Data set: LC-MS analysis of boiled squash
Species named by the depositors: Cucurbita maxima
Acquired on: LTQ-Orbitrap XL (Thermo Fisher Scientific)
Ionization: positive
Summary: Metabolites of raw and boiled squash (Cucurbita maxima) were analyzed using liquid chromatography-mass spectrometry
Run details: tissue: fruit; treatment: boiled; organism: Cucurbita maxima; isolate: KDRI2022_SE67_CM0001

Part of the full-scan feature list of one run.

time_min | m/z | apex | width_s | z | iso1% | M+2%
0.47 | 158.003 | 8.1e5 | 14 | - | - | -
0.95 | 158.003 | 7.2e5 | 32 | - | - | -
1.01 | 158.003 | 6.4e5 | 7 | - | - | -
1.27 | 171.149 | 7.4e5 | 23 | - | - | -
1.60 | 171.149 | 7.3e5 | 14 | - | - | -
1.60 | 158.003 | 6.3e5 | 32 | - | - | -
1.90 | 171.149 | 7.2e5 | 14 | - | - | -
1.93 | 158.003 | 5.5e5 | 9 | - | - | -
2.32 | 158.003 | 5.5e5 | 23 | - | - | -
2.93 | 171.149 | 7.9e5 | 63 | - | - | -
2.96 | 195.088 | 1.2e6 | 107 | - | - | -
3.50 | 171.149 | 7.2e5 | 20 | - | - | -
3.80 | 195.088 | 1.2e6 | 41 | - | - | -
3.80 | 171.149 | 7.3e5 | 14 | - | - | -
4.02 | 171.149 | 7.5e5 | 30 | - | - | -
4.07 | 203.223 | 1.6e6 | 21 | 1 | 10 | -
4.33 | 146.165 | 2.2e6 | 10 | 1 | 7 | -
4.57 | 195.088 | 1.2e6 | 36 | - | - | -
4.57 | 151.035 | 1.2e6 | 7 | - | - | -
4.60 | 169.046 | 8.9e5 | 5 | - | - | -
4.60 | 152.036 | 8.0e5 | 7 | 1 | 18 | -
4.60 | 112.006 | 5.4e5 | 7 | - | - | -
4.65 | 110.009 | 2.7e7 | 6 | - | - | -
4.65 | 153.033 | 5.3e6 | 6 | - | - | -
4.68 | 128.019 | 7.9e6 | 9 | - | - | -
4.68 | 156.014 | 2.2e6 | 6 | - | - | -
4.70 | 151.035 | 4.2e7 | 4 | - | - | -
4.70 | 110.009 | 2.9e7 | 6 | 1 | 3 | 19
4.72 | 125.986 | 3.8e6 | 9 | - | - | -
4.75 | 171.043 | 8.8e5 | 13 | - | - | -
4.77 | 223.989 | 1.4e7 | 13 | 1 | 25 | 28
4.77 | 152.036 | 6.7e6 | 10 | 1 | 1 | 6
4.77 | 200.973 | 1.1e6 | 13 | 1 | 23 | 24
4.77 | 182.962 | 8.5e5 | 11 | 1 | 20 | 25
4.77 | 425.952 | 8.5e5 | 10 | 1 | 42 | 21
4.77 | 382.928 | 8.1e5 | 12 | - | - | -
4.77 | 123.040 | 6.5e5 | 13 | 1 | 11 | 10
4.80 | 151.035 | 6.0e7 | 11 | 1 | 0 | 14
4.80 | 110.009 | 4.3e7 | 11 | 1 | 3 | 14
4.80 | 265.015 | 1.2e7 | 13 | 1 | 22 | 30
4.80 | 128.019 | 9.3e6 | 8 | 1 | 2 | 15
4.80 | 125.986 | 5.9e6 | 8 | 1 | 2 | -
4.80 | 111.010 | 5.1e6 | 12 | 1 | 4 | 2
4.80 | 241.999 | 4.6e6 | 13 | 1 | 22 | 24
4.80 | 156.014 | 3.4e6 | 9 | 1 | 3 | 14
4.80 | 239.966 | 3.2e6 | 12 | 1 | 12 | 12
4.80 | 167.013 | 2.6e6 | 12 | 1 | 4 | -
4.80 | 423.955 | 1.8e6 | 10 | - | - | -
4.80 | 129.020 | 1.1e6 | 13 | 1 | 4 | 5
4.80 | 283.026 | 9.0e5 | 13 | 1 | 22 | 24
4.80 | 102.034 | 9.0e5 | 11 | - | - | -
4.80 | 424.955 | 8.9e5 | 10 | - | - | -
4.80 | 309.974 | 8.9e5 | 13 | - | - | -
4.80 | 268.948 | 8.9e5 | 13 | - | - | -
4.80 | 198.940 | 6.8e5 | 10 | 1 | 13 | 6
4.82 | 152.037 | 7.3e6 | 9 | 1 | 1 | 5
4.82 | 169.046 | 6.9e6 | 13 | 1 | 4 | 1
4.82 | 152.038 | 2.9e6 | 6 | 1 | 2 | 14
4.82 | 251.160 | 9.4e5 | 6 | 1 | 7 | -
4.82 | 170.047 | 7.8e5 | 13 | 1 | 7 | -
4.82 | 263.933 | 5.7e5 | 11 | 1 | 12 | 57
4.88 | 111.010 | 1.6e6 | 10 | - | - | -
4.91 | 547.935 | 7.3e5 | 15 | 3 | 107 | -
5.02 | 110.009 | 1.9e6 | 10 | - | - | -
5.11 | 195.088 | 1.2e6 | 22 | - | - | -
5.11 | 171.149 | 7.0e5 | 27 | 1 | 10 | -
5.14 | 203.223 | 1.2e6 | 23 | 1 | 9 | -
5.14 | 133.097 | 7.2e5 | 7 | 1 | 4 | -
5.16 | 147.113 | 2.4e7 | 8 | 1 | 7 | -
5.19 | 131.081 | 2.6e7 | 7 | 1 | 6 | 1
5.19 | 147.113 | 1.9e7 | 7 | 1 | 8 | -
5.22 | 131.081 | 3.0e7 | 8 | 1 | 5 | -
5.25 | 131.082 | 2.0e7 | 6 | 1 | 8 | 1
5.27 | 156.077 | 1.9e6 | 11 | 1 | 7 | -
5.27 | 206.993 | 1.5e6 | 8 | 1 | 6 | 14
5.27 | 290.954 | 9.6e5 | 8 | - | - | -
5.27 | 189.160 | 9.2e5 | 5 | - | - | -
5.27 | 124.923 | 9.1e5 | 5 | - | - | -
5.27 | 374.916 | 5.6e5 | 6 | - | - | -
5.27 | 1139.652 | 5.5e5 | 28 | 1 | 67 | -
5.35 | 212.842 | 6.5e6 | 6 | - | - | -
5.35 | 296.803 | 3.3e6 | 6 | - | - | -
5.35 | 380.765 | 2.7e6 | 8 | - | - | -
5.35 | 464.726 | 1.7e6 | 8 | - | - | -
5.35 | 174.886 | 1.4e6 | 6 | - | - | -
5.35 | 214.840 | 1.4e6 | 6 | - | - | -
5.35 | 273.136 | 1.1e6 | 20 | 1 | 13 | 5
5.35 | 386.721 | 9.9e5 | 6 | - | - | -
5.35 | 554.644 | 9.5e5 | 6 | - | - | -
5.35 | 382.763 | 9.4e5 | 8 | - | - | -
5.35 | 470.683 | 9.3e5 | 6 | - | - | -
5.35 | 298.802 | 8.2e5 | 8 | - | - | -
5.35 | 466.724 | 7.6e5 | 8 | - | - | -
5.35 | 638.605 | 6.6e5 | 6 | - | - | -
5.35 | 722.567 | 5.8e5 | 6 | - | - | -
5.35 | 556.642 | 5.7e5 | 6 | - | - | -
5.38 | 548.688 | 1.4e6 | 8 | - | - | -
5.38 | 632.649 | 9.8e5 | 8 | - | - | -
5.38 | 550.686 | 7.8e5 | 8 | - | - | -
5.38 | 716.611 | 7.0e5 | 9 | 1 | 19 | 74
5.38 | 634.647 | 5.5e5 | 8 | - | - | -
5.40 | 122.924 | 2.2e7 | 5 | - | - | -
5.43 | 122.925 | 2.7e7 | 6 | 1 | 1 | 12
5.43 | 274.873 | 6.1e5 | 9 | - | - | -
5.45 | 290.847 | 1.4e7 | 9 | 1 | 3 | 29
5.45 | 206.886 | 1.3e7 | 11 | 1 | 2 | 22
5.45 | 542.731 | 5.9e6 | 9 | 1 | 7 | 48
5.45 | 458.770 | 5.1e6 | 9 | 1 | 5 | 41
5.45 | 374.808 | 3.4e6 | 9 | 1 | 4 | 33
5.45 | 626.693 | 2.7e6 | 9 | 1 | 6 | 54
5.45 | 710.654 | 2.4e6 | 8 | 1 | 17 | 69
5.45 | 794.616 | 1.9e6 | 6 | 1 | 32 | 77
5.45 | 878.577 | 1.5e6 | 6 | 1 | 32 | 94
5.45 | 962.539 | 9.9e5 | 6 | 1 | 42 | 103
5.45 | 1048.498 | 7.5e5 | 6 | 1 | 23 | 30
5.45 | 546.727 | 6.5e5 | 8 | - | - | -
5.45 | 1046.500 | 6.4e5 | 6 | 1 | 44 | -
5.45 | 753.634 | 6.1e5 | 6 | 1 | 61 | -
5.48 | 122.925 | 2.7e7 | 6 | 1 | 1 | 15
5.48 | 175.118 | 3.4e6 | 6 | - | - | -
5.48 | 194.033 | 6.0e5 | 18 | - | - | -
5.50 | 189.160 | 1.2e7 | 7 | 1 | 10 | -
5.50 | 418.953 | 2.3e6 | 6 | - | - | -
5.50 | 586.876 | 1.9e6 | 6 | - | - | -
5.50 | 670.838 | 1.8e6 | 6 | - | - | -
5.50 | 502.915 | 1.8e6 | 6 | - | - | -
5.50 | 134.081 | 1.7e6 | 4 | 1 | 8 | -
5.50 | 588.874 | 8.7e5 | 6 | - | - | -
5.50 | 672.836 | 8.1e5 | 6 | - | - | -
5.50 | 754.799 | 7.7e5 | 6 | - | - | -
5.50 | 227.116 | 7.1e5 | 7 | - | - | -
5.50 | 420.951 | 6.3e5 | 4 | - | - | -
5.50 | 504.913 | 5.9e5 | 6 | - | - | -
5.53 | 213.075 | 1.6e7 | 6 | 1 | 6 | 7
5.53 | 251.031 | 6.1e6 | 6 | 1 | 5 | 14
5.53 | 349.231 | 4.5e6 | 4 | - | - | -
5.53 | 334.992 | 3.0e6 | 6 | 1 | 7 | 22
5.53 | 176.116 | 1.3e6 | 9 | - | - | -
5.53 | 297.036 | 1.3e6 | 6 | - | - | -
5.53 | 246.181 | 8.8e5 | 6 | - | - | -
5.53 | 196.048 | 7.5e5 | 6 | - | - | -
5.55 | 175.119 | 9.7e7 | 6 | 1 | 1 | -
5.55 | 196.082 | 7.0e5 | 12 | - | - | -
5.58 | 336.949 | 9.1e5 | 10 | - | - | -
5.58 | 473.104 | 6.7e5 | 7 | - | - | -
5.58 | 311.052 | 5.8e5 | 6 | - | - | -
5.60 | 337.172 | 3.0e6 | 6 | 1 | 12 | -
5.60 | 304.150 | 1.6e6 | 9 | 1 | 12 | -
5.60 | 174.896 | 1.2e6 | 6 | - | - | -
5.60 | 266.160 | 6.7e5 | 7 | 1 | 10 | -
5.63 | 381.079 | 8.0e6 | 9 | 1 | 12 | 7
5.63 | 543.132 | 4.5e6 | 7 | 1 | 21 | 7
5.63 | 203.103 | 2.1e6 | 7 | 1 | 7 | -
5.63 | 298.993 | 1.8e6 | 7 | 1 | 5 | 6
5.63 | 682.240 | 1.1e6 | 7 | 1 | 25 | -
5.63 | 505.176 | 8.3e5 | 7 | 1 | 18 | -
5.63 | 867.238 | 6.0e5 | 6 | 1 | 30 | 9
5.65 | 178.071 | 2.0e7 | 7 | 1 | 0 | 1
5.65 | 520.187 | 4.7e6 | 7 | 1 | 20 | 3
5.65 | 179.074 | 1.4e6 | 7 | 1 | 14 | -
5.65 | 343.123 | 1.2e6 | 9 | 1 | 11 | -
5.65 | 723.196 | 1.1e6 | 7 | 1 | 26 | -
5.65 | 360.150 | 9.1e5 | 9 | 1 | 10 | -
5.65 | 603.153 | 7.4e5 | 6 | 1 | 18 | 4
5.65 | 610.219 | 7.4e5 | 7 | 1 | 21 | -
5.65 | 438.101 | 7.3e5 | 6 | 1 | 13 | -
5.65 | 641.109 | 5.4e5 | 6 | 1 | 20 | -
5.68 | 106.050 | 7.5e6 | 9 | 1 | 2 | -
5.68 | 106.086 | 7.1e6 | 6 | 1 | 3 | -
5.68 | 448.166 | 4.5e6 | 7 | 1 | 16 | 2
5.68 | 441.100 | 2.2e6 | 9 | 1 | 14 | 2
5.68 | 134.045 | 1.7e6 | 4 | - | - | -
5.68 | 225.087 | 8.1e5 | 9 | 1 | 8 | -
5.70 | 133.061 | 6.6e7 | 9 | 1 | 1 | 1
5.70 | 475.177 | 1.1e7 | 7 | 1 | 17 | 3
5.70 | 106.050 | 5.4e6 | 6 | 1 | 3 | -
5.70 | 106.086 | 4.8e6 | 6 | 1 | 5 | -
5.70 | 393.090 | 1.6e6 | 11 | 1 | 11 | -
5.70 | 637.230 | 1.5e6 | 9 | 1 | 22 | 5
5.70 | 279.047 | 9.4e5 | 7 | 1 | 5 | -
5.72 | 133.061 | 7.2e7 | 9 | 1 | 5 | 1
5.72 | 135.048 | 8.4e5 | 4 | 1 | 5 | -
5.75 | 134.045 | 6.2e7 | 5 | 1 | 8 | 1
5.75 | 268.139 | 7.2e6 | 8 | 1 | 10 | 1
5.75 | 799.283 | 2.0e6 | 8 | - | - | -
5.75 | 705.185 | 6.7e5 | 12 | 1 | 25 | -
5.78 | 476.161 | 1.2e7 | 9 | 1 | 17 | 3
5.78 | 116.034 | 1.0e7 | 8 | 1 | 4 | -
5.78 | 800.267 | 4.8e6 | 8 | 1 | 32 | 9
5.78 | 394.074 | 2.3e6 | 8 | 1 | 9 | -
5.78 | 134.042 | 1.1e6 | 8 | - | - | -
5.78 | 104.107 | 7.8e5 | 6 | - | - | -
5.80 | 147.076 | 1.1e8 | 6 | 1 | 0 | 1
5.80 | 134.045 | 1.1e8 | 6 | 1 | 5 | 1
5.80 | 189.135 | 7.2e6 | 6 | 1 | 6 | -
5.80 | 120.066 | 3.5e6 | 5 | - | - | -
5.83 | 130.050 | 1.5e7 | 5 | 1 | 5 | -
5.83 | 150.076 | 6.6e6 | 5 | 1 | 12 | -
5.83 | 148.080 | 5.8e6 | 9 | 1 | 2 | 9
5.83 | 120.066 | 4.2e6 | 6 | - | - | -
5.83 | 184.073 | 3.0e6 | 9 | 1 | 4 | -
5.83 | 813.299 | 1.4e6 | 8 | 1 | 27 | -
5.83 | 147.073 | 1.2e6 | 8 | - | - | -
5.83 | 148.073 | 7.8e5 | 8 | - | - | -
5.86 | 130.050 | 1.2e7 | 4 | 1 | 7 | 1
5.86 | 489.193 | 1.6e6 | 8 | 1 | 16 | -
5.86 | 293.145 | 8.1e5 | 6 | - | - | -
5.88 | 147.076 | 8.4e7 | 6 | 1 | 0 | 1
5.88 | 134.045 | 4.3e7 | 8 | - | - | -
5.88 | 104.107 | 1.9e7 | 6 | - | - | -
5.88 | 651.245 | 2.1e6 | 6 | 1 | 24 | -
5.88 | 148.060 | 1.2e6 | 6 | - | - | -
5.91 | 150.076 | 3.0e7 | 9 | 1 | 0 | 1
5.91 | 104.107 | 1.7e7 | 9 | - | - | -
5.91 | 120.066 | 1.4e7 | 6 | 1 | 4 | -
5.91 | 638.214 | 3.8e6 | 9 | 1 | 23 | 5
5.91 | 654.245 | 2.3e6 | 6 | 1 | 23 | -
5.91 | 151.079 | 1.6e6 | 7 | 1 | 13 | -
5.91 | 624.235 | 1.5e6 | 7 | 1 | 21 | -
5.91 | 492.192 | 8.0e5 | 7 | 1 | 18 | -
5.91 | 295.113 | 5.4e5 | 9 | 1 | 15 | -
5.93 | 104.071 | 1.6e7 | 4 | - | - | -
5.93 | 120.066 | 1.2e7 | 11 | 1 | 5 | 1
5.93 | 314.108 | 1.5e6 | 6 | 1 | 10 | -
5.93 | 543.132 | 1.5e6 | 9 | 1 | 20 | 6
5.93 | 462.182 | 1.2e6 | 7 | 1 | 18 | -
5.93 | 149.064 | 1.0e6 | 6 | - | - | -
5.93 | 300.129 | 9.1e5 | 6 | - | - | -
5.93 | 279.047 | 8.4e5 | 11 | - | - | -
5.93 | 608.239 | 7.7e5 | 6 | 1 | 21 | -
5.93 | 252.108 | 7.7e5 | 8 | 1 | 9 | -
5.93 | 247.058 | 5.4e5 | 15 | 1 | 7 | -
5.96 | 130.050 | 7.2e6 | 8 | - | - | -
5.96 | 652.229 | 3.7e6 | 6 | 1 | 24 | -
5.96 | 198.097 | 2.1e6 | 6 | - | - | -
5.96 | 102.055 | 1.3e6 | 14 | 1 | 2 | 2
5.96 | 134.081 | 1.1e6 | 6 | - | - | -
5.96 | 261.037 | 9.1e5 | 14 | 1 | 5 | -
5.96 | 446.187 | 8.6e5 | 6 | 1 | 15 | -
5.96 | 127.039 | 6.5e5 | 6 | - | - | -
5.98 | 104.071 | 3.4e7 | 8 | 1 | 3 | -
5.98 | 490.176 | 5.7e6 | 8 | 1 | 19 | 3
5.98 | 258.110 | 5.0e6 | 8 | 1 | 8 | 1
5.98 | 145.050 | 1.0e6 | 6 | - | - | -
5.98 | 328.124 | 8.1e5 | 8 | 1 | 9 | -
6.01 | 148.060 | 8.4e7 | 8 | 1 | 0 | 1
6.01 | 130.050 | 7.2e6 | 8 | - | - | -
6.01 | 149.064 | 4.5e6 | 9 | 1 | 2 | -
6.01 | 161.092 | 1.5e6 | 8 | 1 | 4 | -
6.01 | 217.082 | 8.9e5 | 9 | 1 | 6 | -
6.04 | 163.060 | 2.5e6 | 8 | - | - | -
6.06 | 343.123 | 2.6e6 | 10 | 1 | 12 | 2
6.06 | 166.053 | 1.3e6 | 5 | - | - | -
6.09 | 148.060 | 3.1e7 | 6 | - | - | -
6.09 | 183.086 | 1.6e6 | 10 | 1 | 5 | -
6.09 | 309.129 | 1.5e6 | 11 | 1 | 10 | -
6.09 | 667.229 | 1.0e6 | 10 | 1 | 23 | 6
6.09 | 180.087 | 6.4e5 | 6 | - | - | -
6.11 | 145.050 | 3.6e6 | 5 | - | - | -
6.11 | 223.081 | 7.8e5 | 10 | 1 | 6 | -
6.14 | 127.039 | 4.7e6 | 5 | 1 | 8 | -
6.17 | 198.097 | 2.8e6 | 22 | 1 | 6 | -
6.17 | 180.087 | 2.2e6 | 6 | - | - | -
6.17 | 266.123 | 9.6e5 | 16 | 1 | 10 | -
6.19 | 325.112 | 9.0e7 | 11 | 1 | 14 | 2
6.19 | 289.092 | 6.3e6 | 11 | 1 | 13 | 1
6.19 | 127.039 | 6.1e6 | 13 | 1 | 6 | -
6.19 | 145.050 | 5.7e6 | 11 | 1 | 6 | 1
6.19 | 342.139 | 3.9e6 | 11 | 1 | 12 | 2
6.19 | 649.219 | 3.8e6 | 11 | 1 | 27 | 5
6.19 | 163.060 | 3.0e6 | 16 | 1 | 6 | 1
6.19 | 271.081 | 2.9e6 | 11 | 1 | 11 | 1
6.19 | 219.026 | 2.6e6 | 28 | 1 | 5 | 7
6.19 | 253.071 | 1.4e6 | 9 | 1 | 12 | -
6.19 | 384.150 | 1.1e6 | 11 | 1 | 14 | -
6.19 | 307.102 | 9.9e5 | 11 | 1 | 9 | -
6.19 | 504.192 | 9.7e5 | 11 | 1 | 19 | -
6.19 | 223.060 | 9.4e5 | 11 | 1 | 12 | -
6.19 | 259.081 | 9.2e5 | 11 | 1 | 9 | -
6.19 | 363.069 | 6.8e5 | 12 | 1 | 11 | 7
6.25 | 204.087 | 6.2e6 | 11 | 1 | 8 | 1
6.25 | 153.076 | 1.6e6 | 6 | - | - | -
6.25 | 310.113 | 1.1e6 | 11 | 1 | 10 | -
6.25 | 118.086 | 1.1e6 | 5 | 1 | 9 | -
6.25 | 284.080 | 9.3e5 | 21 | 1 | 7 | -
6.27 | 487.166 | 4.5e6 | 13 | 1 | 19 | 3
6.27 | 505.176 | 3.6e6 | 11 | 1 | 19 | 3
6.27 | 180.087 | 2.4e6 | 9 | 1 | 6 | -
6.27 | 134.081 | 1.3e6 | 12 | - | - | -
6.27 | 177.062 | 7.3e5 | 8 | - | - | -
6.27 | 117.055 | 7.0e5 | 15 | - | - | -
6.27 | 192.087 | 6.7e5 | 8 | - | - | -
6.27 | 146.081 | 6.7e5 | 6 | 1 | 9 | -
6.27 | 1026.373 | 6.1e5 | 9 | 1 | 36 | 12
6.27 | 1009.346 | 5.9e5 | 8 | 1 | 46 | 12
6.30 | 684.256 | 2.7e6 | 9 | 1 | 23 | 6
6.30 | 118.086 | 2.7e6 | 9 | 1 | 4 | -
6.30 | 129.066 | 1.4e6 | 5 | - | - | -
6.30 | 705.185 | 7.0e5 | 9 | 1 | 28 | -
6.32 | 235.129 | 8.8e6 | 9 | 1 | 9 | 1
6.32 | 146.081 | 1.3e6 | 6 | 1 | 4 | -
6.32 | 321.104 | 5.7e5 | 8 | 1 | 9 | -
6.35 | 203.150 | 3.8e7 | 8 | 1 | 8 | -
6.35 | 191.103 | 4.5e6 | 8 | 1 | 7 | -
6.35 | 222.097 | 8.6e5 | 14 | - | - | -
6.40 | 129.066 | 5.3e6 | 8 | 1 | 5 | -
6.40 | 153.076 | 2.3e6 | 11 | 1 | 4 | -
6.40 | 315.128 | 8.1e5 | 9 | 1 | 11 | -
6.40 | 332.155 | 7.0e5 | 8 | 1 | 11 | -
6.42 | 161.092 | 1.7e6 | 6 | - | - | -
6.42 | 116.071 | 1.0e6 | 5 | - | - | -
6.42 | 135.065 | 8.3e5 | 9 | - | - | -
6.45 | 360.150 | 9.9e6 | 43 | - | - | -
6.45 | 134.081 | 2.9e6 | 9 | 1 | 4 | -
6.45 | 702.266 | 1.1e6 | 9 | 1 | 25 | 5
6.45 | 476.197 | 8.6e5 | 8 | 1 | 18 | -
6.48 | 173.092 | 4.7e6 | 6 | - | - | -
6.50 | 160.097 | 2.3e6 | 7 | - | - | -
6.50 | 522.203 | 1.6e6 | 18 | - | - | -
6.53 | 116.071 | 2.0e7 | 8 | 1 | 6 | -
6.53 | 161.092 | 8.8e6 | 4 | 1 | 15 | -
6.53 | 458.187 | 4.3e6 | 8 | 1 | 18 | 2
6.53 | 343.123 | 2.4e6 | 17 | 1 | 13 | 2
6.53 | 685.240 | 6.4e5 | 14 | 1 | 23 | 7
6.55 | 127.039 | 3.7e6 | 14 | - | - | -
6.55 | 381.079 | 3.2e6 | 47 | 1 | 12 | -
6.55 | 145.050 | 3.0e6 | 12 | - | - | -
6.55 | 342.139 | 1.6e6 | 11 | 1 | 12 | -
6.55 | 649.219 | 1.4e6 | 9 | 1 | 27 | 5
6.55 | 138.055 | 1.0e6 | 4 | - | - | -
6.55 | 667.229 | 8.6e5 | 11 | 1 | 27 | 6
6.55 | 271.081 | 5.5e5 | 11 | - | - | -
6.57 | 388.181 | 3.1e6 | 11 | 1 | 14 | 1
6.57 | 144.066 | 1.0e6 | 6 | 1 | 6 | -
6.60 | 161.092 | 4.3e7 | 8 | 1 | 6 | 1
6.60 | 503.208 | 4.7e6 | 9 | 1 | 19 | 3
6.60 | 127.039 | 3.0e6 | 6 | - | - | -
6.60 | 504.192 | 6.0e5 | 12 | 1 | 25 | -
6.63 | 173.092 | 1.5e7 | 9 | 1 | 7 | 1
6.65 | 677.261 | 1.8e6 | 11 | 1 | 28 | 5
6.65 | 361.153 | 1.3e6 | 42 | - | - | -
6.65 | 322.150 | 7.8e5 | 8 | 1 | 13 | -
6.65 | 180.032 | 5.7e5 | 8 | - | - | -
6.65 | 1044.383 | 5.5e5 | 14 | - | - | -
6.68 | 138.055 | 9.5e7 | 6 | 1 | 0 | -
6.68 | 173.092 | 1.5e7 | 10 | 1 | 8 | 1
6.68 | 857.325 | 6.2e6 | 9 | 1 | 32 | 10
6.68 | 515.208 | 6.0e6 | 11 | 1 | 18 | 3
6.68 | 205.118 | 5.0e6 | 8 | 1 | 7 | -
6.68 | 222.097 | 1.9e6 | 9 | 1 | 7 | -
6.68 | 187.108 | 1.3e6 | 8 | 1 | 8 | -
6.68 | 547.234 | 5.7e5 | 8 | 1 | 19 | -
6.71 | 139.058 | 7.2e6 | 5 | 1 | 3 | -
6.71 | 275.103 | 1.6e6 | 6 | 1 | 14 | -
6.71 | 123.065 | 1.0e6 | 5 | 1 | 6 | -
6.73 | 138.055 | 6.5e7 | 6 | 1 | 0 | 1
6.73 | 153.076 | 2.4e6 | 8 | 1 | 4 | -
6.73 | 315.128 | 1.3e6 | 8 | 1 | 11 | -
6.73 | 285.118 | 1.3e6 | 8 | 1 | 9 | -
6.73 | 569.229 | 1.1e6 | 6 | 1 | 20 | -
6.73 | 457.203 | 6.4e5 | 6 | 1 | 15 | -
6.73 | 117.055 | 5.4e5 | 10 | - | - | -
6.75 | 302.144 | 1.4e6 | 10 | 1 | 9 | -
6.75 | 105.055 | 7.6e5 | 8 | - | - | -
6.78 | 127.039 | 2.3e6 | 21 | - | - | -
6.81 | 143.082 | 1.6e6 | 7 | 1 | 6 | -
6.81 | 145.050 | 1.4e6 | 18 | - | - | -
6.81 | 587.229 | 1.3e6 | 7 | 1 | 24 | 4
6.92 | 263.087 | 1.3e6 | 8 | 1 | 9 | -
6.92 | 330.139 | 8.6e5 | 8 | 1 | 11 | -
6.92 | 162.112 | 7.1e5 | 8 | 1 | 6 | -
6.95 | 175.108 | 1.4e7 | 7 | 1 | 8 | 1
6.98 | 238.038 | 8.7e5 | 7 | 1 | 6 | 4
6.98 | 129.055 | 7.9e5 | 5 | - | - | -
6.98 | 517.224 | 6.0e5 | 8 | 1 | 20 | -
7.01 | 175.108 | 1.8e7 | 7 | 1 | 6 | -
7.01 | 147.065 | 1.8e6 | 8 | 1 | 9 | -
7.03 | 193.071 | 6.5e6 | 6 | 1 | 8 | -
7.03 | 228.108 | 1.6e6 | 6 | 1 | 7 | 8
7.03 | 249.037 | 1.4e6 | 6 | 1 | 6 | 6
7.03 | 131.118 | 1.2e6 | 6 | - | - | -
7.03 | 272.088 | 9.0e5 | 8 | 1 | 11 | -
7.03 | 258.108 | 5.8e5 | 6 | - | - | -
7.06 | 230.113 | 1.9e7 | 6 | 1 | 10 | 2
7.06 | 341.101 | 3.5e6 | 7 | 1 | 11 | 5
7.06 | 238.092 | 2.6e6 | 8 | 1 | 9 | -
7.06 | 220.081 | 9.2e5 | 8 | - | - | -
7.08 | 176.103 | 2.8e7 | 6 | 1 | 7 | 1
7.08 | 256.081 | 2.1e7 | 6 | 1 | 12 | 1
7.08 | 348.070 | 9.6e6 | 6 | 1 | 11 | -
7.08 | 305.109 | 8.4e6 | 4 | 1 | 11 | -
7.08 | 291.130 | 4.3e6 | 6 | 1 | 10 | -
7.08 | 331.088 | 3.0e6 | 6 | 1 | 10 | -
7.08 | 244.093 | 1.9e6 | 6 | - | - | -
7.08 | 124.039 | 1.9e6 | 6 | - | - | -
7.08 | 169.036 | 1.6e6 | 4 | - | - | -
7.08 | 664.116 | 1.6e6 | 4 | 1 | 20 | -
7.08 | 205.118 | 1.5e6 | 6 | - | - | -
7.08 | 219.097 | 1.4e6 | 6 | - | - | -
7.08 | 332.562 | 1.1e6 | 6 | - | - | -
